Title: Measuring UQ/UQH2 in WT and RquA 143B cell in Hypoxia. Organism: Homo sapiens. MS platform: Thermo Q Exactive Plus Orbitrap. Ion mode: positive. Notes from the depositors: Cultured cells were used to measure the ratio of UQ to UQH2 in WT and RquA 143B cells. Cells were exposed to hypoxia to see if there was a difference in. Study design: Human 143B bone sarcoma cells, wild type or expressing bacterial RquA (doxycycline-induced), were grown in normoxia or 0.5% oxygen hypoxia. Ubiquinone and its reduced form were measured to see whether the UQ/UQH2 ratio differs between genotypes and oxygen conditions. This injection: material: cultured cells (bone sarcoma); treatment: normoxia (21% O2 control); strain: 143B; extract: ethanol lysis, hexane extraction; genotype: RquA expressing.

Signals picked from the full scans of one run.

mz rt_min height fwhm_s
758.050 1.93 4.3e4 2
817.711 1.94 1.8e5 4
760.215 1.94 6.1e4 1
876.548 1.94 4.5e4 1
795.058 1.94 4.3e4 1
816.052 1.94 4.0e4 1
889.535 1.94 4.7e4 2
786.297 1.94 1.1e5 1
856.574 1.95 4.8e4 2
848.673 1.95 7.4e4 1
741.549 1.95 5.5e4 1
633.639 1.96 9.0e4 1
679.525 1.96 5.6e4 2
780.049 1.96 7.4e4 12
631.621 1.96 5.0e4 2
762.034 1.96 4.3e4 7
724.527 1.96 8.5e4 19
630.632 1.97 7.6e4 1
856.561 1.97 4.6e4 1
845.529 1.97 4.3e4 1
760.216 1.97 6.7e4 2
876.544 1.97 5.0e4 2
654.557 1.97 4.3e4 6
794.058 1.97 3.9e4 1
796.067 1.98 5.0e4 5
750.531 1.98 7.0e4 4
870.548 1.98 7.9e4 8
789.039 1.98 6.2e4 3
765.543 1.98 1.4e5 22
851.678 1.98 8.6e4 7
793.065 1.98 6.7e4 7
753.035 1.98 6.7e4 10
888.542 1.98 5.8e4 3
788.044 1.98 5.5e4 2
750.628 1.98 1.2e5 3
859.599 1.98 8.8e4 5
848.650 1.98 6.3e4 2
902.557 1.99 4.0e4 1
768.035 1.99 4.7e4 5
773.052 1.99 4.0e4 4
